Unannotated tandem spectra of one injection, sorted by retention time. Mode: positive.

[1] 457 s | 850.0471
850.046 <45> 809.983 <8> 808.973 <13> 808.002 <100> 807.614 <7> 806.038 <9> 675.910 <12> 653.476 <8> 636.002 <19> 584.881 <11> 583.983 <6> 573.645 <13> 569.829 <14> 563.976 <13> 544.003 <6> 511.736 <10> 501.397 <8> 487.226 <10> 451.950 <11> 355.280 <9> 321.936 <10> 317.935 <13> 299.929 <22> 287.965 <22> 282.992 <10> 271.104 <10> 258.812 <12> 203.113 <12>.

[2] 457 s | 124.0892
124.088 <100> 95.079 <10>.

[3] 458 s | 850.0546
848.203 <8> 847.001 <9> 830.064 <8> 808.986 <13> 807.999 <100> 675.968 <29> 675.927 <15> 640.764 <8> 635.955 <7> 626.891 <12> 617.896 <8> 584.965 <10> 583.931 <19> 563.976 <13> 518.948 <9> 483.978 <10> 439.165 <12> 404.762 <12> 388.982 <33> 338.100 <7> 329.990 <23> 317.940 <11> 276.915 <12> 254.980 <21> 236.954 <14> 227.933 <18> 223.870 <10> 161.101 <17>.

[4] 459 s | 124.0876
124.089 <100> 115.967 <8>.

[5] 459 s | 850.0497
850.043 <48> 847.797 <11> 811.003 <14> 809.013 <13> 808.978 <17> 808.008 <100> 807.848 <16> 773.386 <12> 678.974 <11> 675.985 <26> 600.879 <10> 583.960 <29> 546.627 <12> 533.262 <10> 500.973 <10> 453.945 <10> 452.898 <18> 406.018 <19> 376.737 <13> 352.195 <19> 349.184 <10> 319.924 <10> 309.964 <14> 276.045 <13> 245.932 <14> 236.957 <15> 193.041 <18> 175.979 <17>.

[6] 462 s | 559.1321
559.128 <100> 557.275 <2> 539.078 <3> 462.827 <2> 449.823 <2> 412.761 <2> 374.102 <4> 373.100 <10> 372.122 <2> 361.010 <3> 358.065 <4> 357.070 <4> 301.068 <6> 299.091 <3> 292.255 <7> 286.988 <2> 283.032 <3> 268.983 <3> 252.956 <4> 245.040 <3> 242.829 <3> 227.053 <3> 225.261 <3> 225.066 <4> 224.061 <3> 224.037 <3> 223.066 <2> 172.045 <3>.

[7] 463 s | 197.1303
197.131 <100> 169.128 <11> 100.056 <8> 80.944 <2>.

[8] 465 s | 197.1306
197.129 <100> 175.973 <8> 169.136 <11> 103.373 <7>.

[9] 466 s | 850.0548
850.055 <100> 847.493 <15> 809.028 <19> 808.890 <12> 808.004 <72> 807.813 <25> 804.861 <14> 637.607 <23> 564.984 <13> 563.968 <16> 562.983 <17> 543.968 <23> 537.863 <21> 466.833 <16> 465.983 <14> 464.786 <15> 436.951 <16> 431.957 <16> 359.951 <20> 346.247 <14> 329.975 <14> 320.912 <19> 289.940 <12> 280.966 <16> 266.920 <20> 260.817 <14> 247.011 <14> 236.966 <20>.

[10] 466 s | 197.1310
197.129 <100> 172.980 <10>.

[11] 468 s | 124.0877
124.088 <100> 124.040 <18>.

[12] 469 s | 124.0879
124.087 <100> 116.967 <6>.

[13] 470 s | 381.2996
381.302 <100> 295.178 <23> 286.830 <13> 280.984 <16> 261.116 <13> 251.089 <20>.

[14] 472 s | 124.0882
124.088 <100> 124.049 <10> 123.966 <12>.

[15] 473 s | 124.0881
124.089 <100> 115.951 <5> 106.076 <5>.

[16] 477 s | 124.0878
124.085 <100> 83.063 <9>.

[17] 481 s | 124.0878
124.119 <3> 124.090 <100> 124.010 <6> 123.966 <6> 123.150 <3> 123.093 <7> 123.079 <10>.

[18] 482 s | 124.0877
124.264 <2> 124.206 <1> 124.085 <100> 124.039 <10> 123.086 <8>.

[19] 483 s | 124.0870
124.364 <1> 124.257 <3> 124.088 <100> 124.034 <9> 123.965 <4>.

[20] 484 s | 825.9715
825.967 <100> 823.533 <10> 821.926 <12> 727.634 <25> 711.917 <14> 695.967 <12> 693.888 <21> 579.934 <14> 552.242 <10> 527.239 <17> 518.607 <20> 509.916 <14> 496.902 <15> 462.729 <11> 462.360 <16> 452.216 <14> 419.983 <15> 415.970 <20> 375.936 <17> 372.735 <28> 334.147 <14> 321.223 <16> 320.939 <21> 272.942 <32> 266.882 <23> 176.138 <30> 163.003 <22> 107.965 <17>.

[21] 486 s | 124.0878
124.363 <2> 124.267 <2> 124.086 <100> 123.963 <3> 123.705 <3> 123.170 <1> 123.097 <5>.

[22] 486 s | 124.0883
124.090 <100> 121.958 <7>.

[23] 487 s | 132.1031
132.104 <100> 121.963 <10> 87.104 <11> 86.097 <25>.

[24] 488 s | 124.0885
124.121 <4> 124.089 <100> 123.964 <4> 123.098 <7>.

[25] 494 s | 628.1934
447.116 <9> 446.104 <12> 445.115 <19> 374.101 <7> 373.098 <15> 372.107 <20> 371.100 <100> 360.036 <16> 359.028 <13> 357.076 <28> 356.073 <16> 355.072 <74> 301.058 <16> 300.066 <21> 299.066 <24> 297.087 <23> 286.013 <9> 285.011 <38> 281.050 <18> 266.993 <15> 265.020 <7> 241.087 <6> 225.069 <6> 225.034 <14> 225.009 <7> 224.069 <12> 223.066 <62> 223.031 <11>.

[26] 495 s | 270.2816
270.281 <100> 270.218 <15>.

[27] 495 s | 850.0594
810.914 <10> 808.997 <40> 808.906 <10> 808.824 <8> 808.643 <3> 807.994 <100> 806.533 <9> 787.985 <6> 675.994 <19> 667.764 <12> 657.973 <8> 656.981 <11> 596.642 <13> 553.025 <16> 543.947 <28> 536.761 <3> 471.964 <12> 372.097 <11> 365.013 <13> 344.772 <8> 319.933 <15> 299.889 <7> 297.927 <9> 266.928 <5> 245.941 <21> 245.918 <13> 175.948 <7> 169.844 <6>.

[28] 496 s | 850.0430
809.005 <24> 808.950 <11> 808.889 <11> 808.000 <100> 807.875 <19> 734.404 <14> 695.930 <12> 676.017 <14> 675.963 <23> 675.915 <13> 594.897 <15> 588.025 <13> 563.973 <19> 547.059 <21> 543.702 <11> 523.966 <13> 513.028 <10> 479.818 <16> 471.945 <12> 431.944 <13> 398.130 <12> 364.866 <15> 359.957 <15> 344.790 <16> 287.057 <13> 267.016 <19> 248.918 <11> 247.931 <15>.

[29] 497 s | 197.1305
197.131 <100> 169.099 <11> 125.878 <11> 91.057 <15> 82.947 <12>.

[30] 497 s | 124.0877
124.089 <100> 124.050 <5> 123.088 <10> 123.075 <6>.

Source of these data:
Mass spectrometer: maXis
Run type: blank
Data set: Staphylococcus healthy skin isolates
